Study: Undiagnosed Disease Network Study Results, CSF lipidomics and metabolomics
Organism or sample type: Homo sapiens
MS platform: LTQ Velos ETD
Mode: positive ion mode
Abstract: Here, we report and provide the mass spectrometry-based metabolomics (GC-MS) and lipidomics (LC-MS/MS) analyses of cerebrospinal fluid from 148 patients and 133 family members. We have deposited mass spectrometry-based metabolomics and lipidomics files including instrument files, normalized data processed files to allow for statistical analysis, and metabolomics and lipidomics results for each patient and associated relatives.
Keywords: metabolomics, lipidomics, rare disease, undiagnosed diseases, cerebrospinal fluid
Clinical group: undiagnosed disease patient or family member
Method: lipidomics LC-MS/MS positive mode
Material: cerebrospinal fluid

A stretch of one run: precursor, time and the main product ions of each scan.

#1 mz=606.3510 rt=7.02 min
147.0471:100 145.0679:22 191.0733:21 189.0941:12 221.0842:10 103.0207:7 133.0859:4 235.0998:4 117.0728:3 239.0945:3

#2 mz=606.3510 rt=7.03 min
409.1849:100 571.1607:31 367.1066:9 589.3486:9 588.4089:8 190.9654:7 146.9335:7 606.3568:7 408.3213:6 309.0875:6

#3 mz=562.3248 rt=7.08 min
147.0472:100 145.0680:47 189.0942:29 191.0735:18 221.0843:10 103.0208:9 117.0730:5 235.0998:5 161.0991:4 233.1202:3

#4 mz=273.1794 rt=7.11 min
255.1948:100 245.2787:33 217.1858:25 149.0291:25 146.9624:16 203.1560:15 227.2002:15 199.1749:12 173.1481:12 213.1341:12

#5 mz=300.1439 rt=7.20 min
282.3384:100 283.2202:66 240.1291:48 272.2796:28 264.2898:28 269.2655:25 111.1391:24 240.9907:20 265.1189:16 184.0516:14

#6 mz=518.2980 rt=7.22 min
146.9817:100 459.2478:89 145.0679:73 313.2733:68 147.0471:44 189.0942:32 191.0736:16 233.1200:10 221.0835:8 103.0208:6

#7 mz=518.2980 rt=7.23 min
321.1287:100 459.1814:93 483.2310:52 501.2367:20 482.4215:8 500.5207:7 518.2980:4 353.0556:4 411.0363:4 309.1299:4

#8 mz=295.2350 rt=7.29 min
220.1522:100 277.2684:28 263.2252:4 235.0845:4 219.2058:4 149.1121:3 221.1828:3 123.0460:3 259.1824:3 225.0804:3

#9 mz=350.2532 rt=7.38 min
171.0212:100 218.0887:90 333.1731:7 332.1643:6 144.0411:5 143.0571:5 115.0607:3 226.2269:2

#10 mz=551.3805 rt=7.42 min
492.3085:100 146.9820:93 346.3335:58 551.3818:21 368.3158:6 493.3118:5 347.3371:2

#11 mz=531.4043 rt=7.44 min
184.0732:100 185.0768:37 186.0776:28 513.3941:4 104.1068:3

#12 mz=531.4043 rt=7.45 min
513.3794:100 184.0389:82 185.0310:32 512.3897:23 186.0547:21 511.4421:4 124.9107:2

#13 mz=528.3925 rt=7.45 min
184.0729:100 441.3231:19 440.4972:19 157.1156:17 125.8348:14

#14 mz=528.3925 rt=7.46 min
511.3690:100 184.0542:46 510.3150:6

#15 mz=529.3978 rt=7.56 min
512.3922:100 184.0365:92 185.0195:26 511.5337:4 124.9549:2

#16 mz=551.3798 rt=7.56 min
492.3077:100 146.9817:97 346.3329:60 551.3813:21 368.3146:6 104.1067:4

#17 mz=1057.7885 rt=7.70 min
529.3994:100 184.0733:93 104.1068:54 530.4022:19 511.3889:17 258.1104:3 185.0770:3 512.3923:3 124.9998:3 346.3329:2

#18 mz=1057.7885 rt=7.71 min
529.3175:100 632.4044:27 511.3064:18 543.3207:7 528.5017:5 530.2745:3

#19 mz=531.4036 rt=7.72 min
513.3071:100 512.3223:27 183.9933:20 184.9974:9 186.0040:5 511.3521:4

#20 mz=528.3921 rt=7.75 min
511.3962:100 184.0748:24 510.3939:11

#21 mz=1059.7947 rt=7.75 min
184.0731:100 530.4021:63 104.1067:63 529.3990:44 531.4052:41 185.0768:17 512.3917:11 105.1100:11 511.3886:7 186.0776:6

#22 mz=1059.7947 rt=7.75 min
530.3296:100 529.3392:72 531.3103:52 633.4383:33 634.4293:19 512.3361:18 632.4529:15 511.3275:14 513.3339:10 544.3533:7

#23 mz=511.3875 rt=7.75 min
511.3888:100 452.3157:18 163.0157:7 124.9999:4 453.3192:3 181.0262:3 184.0734:2 272.2968:1 316.3232:1 166.0629:1

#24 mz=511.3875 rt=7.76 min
452.2859:100 451.3557:4 453.2300:3

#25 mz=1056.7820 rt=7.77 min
184.0732:100 104.1068:60 529.3990:57 528.3928:56 511.3876:10 510.3815:8 258.1104:3

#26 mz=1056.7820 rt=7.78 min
528.3238:100 529.3434:94 632.4503:29 631.4739:28 510.3698:15 511.3525:15 543.3605:5 542.3511:5

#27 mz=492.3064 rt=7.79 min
492.3077:100 146.9818:36 346.3330:22 448.2818:5 176.9924:2 368.3133:1 345.3272:1

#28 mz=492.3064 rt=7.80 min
146.8535:100 346.2986:99 368.2932:46 448.2268:34 483.8510:15 473.5591:5 463.5597:4 474.4380:4 447.2663:3

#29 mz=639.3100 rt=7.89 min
583.2480:100 527.1859:30 582.2457:21 639.3113:16 526.1835:15 394.0895:8 395.0909:7 393.0864:5 337.0229:3 338.0275:3

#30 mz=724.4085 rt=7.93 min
637.7687:100 638.4067:88 706.5023:80 329.2587:48 665.1652:42 688.3666:35 573.4216:31 659.2952:29 230.2080:27 567.2881:27

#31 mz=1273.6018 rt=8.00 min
581.2424:100 525.1751:31 637.3010:24 945.7357:8 526.1665:8 469.1102:8 616.1803:8 199.1992:7 274.1486:6 581.9474:6

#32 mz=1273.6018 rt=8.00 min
637.2578:100 581.1683:41 525.1368:14 469.0639:3

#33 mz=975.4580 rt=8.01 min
637.2625:100 488.3533:94 489.3235:46 638.2634:36 487.2519:34 347.3685:18 346.3428:16 654.3201:14 470.3003:13 656.4024:13

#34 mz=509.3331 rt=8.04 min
448.1862:100 466.2185:82 491.2465:16

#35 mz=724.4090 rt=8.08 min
638.1692:100 706.5723:80 637.0577:54 482.3655:50 588.4198:42 667.5776:32 557.4145:31 707.5446:31 645.3425:27 626.5278:25

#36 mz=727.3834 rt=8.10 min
669.3316:100 613.2684:78 369.1825:38 557.2078:21 670.3376:15 614.2729:9 727.3892:6 313.1216:3 370.1810:3 127.0528:2

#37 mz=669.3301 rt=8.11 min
369.1831:100 613.2699:85 557.2079:50 669.3329:38 313.1205:32 614.2740:24 181.0264:20 370.1862:16 283.1098:13 558.2106:12

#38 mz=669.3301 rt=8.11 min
613.3156:100 557.1612:15 369.1563:14

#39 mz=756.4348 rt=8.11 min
669.3311:100 613.2686:90 369.1825:51 670.3353:33 557.2062:23 614.2744:21 313.1206:7 558.2091:5 370.1855:5 283.1088:4

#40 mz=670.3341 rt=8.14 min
615.2752:100 370.1857:65 371.1883:46 559.2122:46 614.2725:44 369.1827:42 558.2101:31 181.0261:20 314.1234:17 313.1200:17

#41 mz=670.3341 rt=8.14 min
614.3125:100 615.1747:63 613.5439:20 370.1799:7 558.2098:7 369.1722:5 559.1941:4 371.1722:2

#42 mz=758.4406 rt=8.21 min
671.2772:100 670.2928:46 669.3116:19

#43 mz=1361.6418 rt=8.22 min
692.3123:100 693.3017:65 691.3334:62

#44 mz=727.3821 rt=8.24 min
669.3322:100 613.2700:81 369.1828:37 557.1949:25 171.2071:8 229.2462:7 125.8705:6 164.0976:6 327.2816:6 245.1717:6

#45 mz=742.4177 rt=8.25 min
669.3309:100 613.2676:82 369.1823:43 557.2075:22 313.1203:6 570.8102:4 261.9237:3 614.8969:3 159.9578:3 222.9286:3

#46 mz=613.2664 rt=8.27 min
369.1830:100 557.2073:90 313.1203:85 613.2695:62 181.0264:28 283.1097:21 558.2102:20 370.1860:15 501.1446:11 245.0942:10

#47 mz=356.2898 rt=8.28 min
356.2854:100 146.0249:87 104.0225:11 128.0278:8 228.1415:4 147.1151:3

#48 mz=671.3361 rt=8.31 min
615.2751:100 370.1856:61 671.3383:56 559.2121:47 371.1882:46 369.1825:41 614.2722:41 558.2098:30 181.0260:17 314.1233:17

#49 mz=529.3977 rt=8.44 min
184.0732:100 104.1068:36 529.4005:15 511.3888:9 346.3329:3 258.1100:2

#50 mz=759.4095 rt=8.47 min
401.2088:100 402.2118:96 245.0933:25 702.3611:21 241.0625:15 246.0970:11 189.0317:6 242.0663:5 210.0300:3 566.3135:3

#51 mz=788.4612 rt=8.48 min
401.2084:100 245.0938:20 701.3584:12 241.0621:9 189.0310:4 371.1956:3 301.1545:3

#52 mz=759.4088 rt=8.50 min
401.2082:100 245.0934:15 701.3576:11 241.0622:8 189.0304:5 371.1992:4 301.1553:2

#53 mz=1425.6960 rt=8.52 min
724.2903:100 725.2923:58 723.2993:55

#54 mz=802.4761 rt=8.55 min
701.3306:100 739.3036:17 709.2675:10 740.2734:7 742.3514:4 785.6721:4 710.3053:3 702.2604:3 741.4039:3 283.2937:2

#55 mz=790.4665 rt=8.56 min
703.2493:100 702.2960:45 701.2384:12

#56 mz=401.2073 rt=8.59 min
245.0424:100 188.9853:34 345.1008:6 241.0355:6 301.0585:4

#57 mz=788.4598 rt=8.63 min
401.2086:100 245.0934:19 241.0627:12 701.3597:8 371.1954:4 419.2248:4 363.3267:3 334.1784:3 690.9337:3 216.8021:3

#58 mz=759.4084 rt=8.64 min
401.2084:100 701.3585:14 245.0939:14 241.0620:9 371.1982:5 189.0299:3 301.1561:2

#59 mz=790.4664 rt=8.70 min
703.3362:100 702.3723:34 701.3242:15 773.6048:3 705.3175:2

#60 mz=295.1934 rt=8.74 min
277.2435:100 263.2370:76 245.1245:23 235.1445:19 278.2362:17 241.2071:15 181.0883:14 221.2226:14 159.1023:13 109.0333:13
